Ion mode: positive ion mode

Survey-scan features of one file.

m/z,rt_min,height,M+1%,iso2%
591.959,2.89,6.0e3,84,-
612.097,2.90,7.1e3,-,-
611.888,2.90,6.3e3,-,-
167.549,2.90,5.0e3,-,-
612.300,2.90,4.9e3,-,-
462.745,2.90,9.3e3,54,-
147.035,2.90,4.6e3,-,-
597.291,2.90,4.5e3,-,-
520.330,2.91,1.8e4,-,-
525.286,2.91,1.5e4,-,-
440.721,2.91,5.7e3,53,-
572.813,2.92,1.7e4,60,-
454.220,2.92,8.9e3,53,-
454.468,2.92,8.1e3,-,-
212.119,2.92,7.7e3,-,-
583.807,2.92,5.9e3,-,-
605.288,2.92,5.3e3,91,-
888.445,2.92,4.5e3,-,-
394.860,2.93,8.8e3,-,-
591.786,2.93,6.0e3,-,-
500.775,2.93,2.3e4,49,-
634.323,2.93,9.9e3,20,-
600.851,2.93,9.1e3,58,-
634.833,2.93,5.0e3,40,-
346.836,2.93,4.9e3,61,-
532.618,2.94,1.1e4,17,-
533.288,2.94,5.0e3,-,-
633.824,2.94,4.8e3,-,-
126.993,2.94,4.6e3,-,-
634.071,2.94,7.2e3,54,-
591.277,2.94,5.1e3,-,-
633.815,2.94,4.8e3,-,-
400.242,2.94,4.8e3,-,-
199.188,2.94,4.7e3,-,-
583.311,2.95,5.5e3,-,-
563.283,2.95,1.9e4,54,-
448.213,2.95,1.5e4,71,-
519.479,2.95,9.5e3,-,-
231.904,2.95,5.9e3,-,-
856.710,2.95,5.6e3,83,-
519.283,2.96,1.4e4,-,-
519.084,2.96,1.1e4,-,-
648.848,2.96,9.0e3,-,-
519.682,2.96,5.8e3,-,-
649.102,2.96,5.7e3,-,-
621.786,2.96,1.0e4,74,-
273.951,2.97,4.9e3,-,-
544.947,2.97,5.0e3,-,-
564.357,2.98,1.1e4,31,-
255.942,2.98,1.3e4,-,-
621.651,2.98,5.9e3,89,-
459.984,2.98,5.6e3,-,-
459.231,2.99,2.9e4,52,-
459.481,2.99,2.6e4,-,-
611.967,2.99,1.2e4,113,-
593.345,2.99,7.3e3,59,-
577.261,3.00,2.0e4,50,-
664.663,3.00,1.4e4,109,-
397.825,3.00,8.1e3,-,-
379.853,3.00,6.1e3,-,-
596.235,3.00,4.6e3,-,-
183.184,3.00,1.1e4,-,-
569.773,3.00,5.6e3,-,-
508.486,3.00,5.3e3,-,-
398.166,3.00,4.6e3,-,-
589.335,3.01,1.3e4,91,-
475.323,3.01,1.2e4,-,-
883.497,3.01,8.2e3,89,-
328.136,3.01,6.9e3,-,-
257.164,3.01,4.6e3,-,-
556.323,3.01,2.0e4,57,-
894.491,3.01,8.1e3,81,-
236.999,3.01,5.5e3,-,-
316.055,3.02,2.0e4,-,-
188.919,3.02,1.4e4,-,-
231.908,3.02,1.0e4,-,-
280.094,3.02,6.7e3,-,-
480.266,3.02,6.5e3,-,-
255.945,3.02,1.4e4,-,-
502.287,3.02,8.9e3,23,-
607.820,3.03,1.4e4,69,-
652.027,3.03,1.0e4,108,-
600.654,3.03,6.2e3,-,-
660.687,3.03,6.1e3,102,-
496.021,3.03,6.0e3,-,-
600.849,3.03,5.9e3,-,-
495.770,3.03,5.5e3,-,-
613.335,3.03,4.7e3,-,-
524.891,3.04,1.0e4,-,-
453.017,3.04,5.9e3,54,-
453.270,3.04,5.8e3,-,-
656.110,3.04,4.8e3,-,-
525.089,3.04,7.9e3,-,-
524.686,3.04,7.2e3,-,-
655.856,3.04,5.4e3,-,-
577.308,3.05,5.7e3,-,-
186.114,3.05,4.8e3,-,-
537.909,3.05,8.4e3,96,-
418.728,3.05,6.9e3,-,-
580.933,3.06,7.4e3,71,-
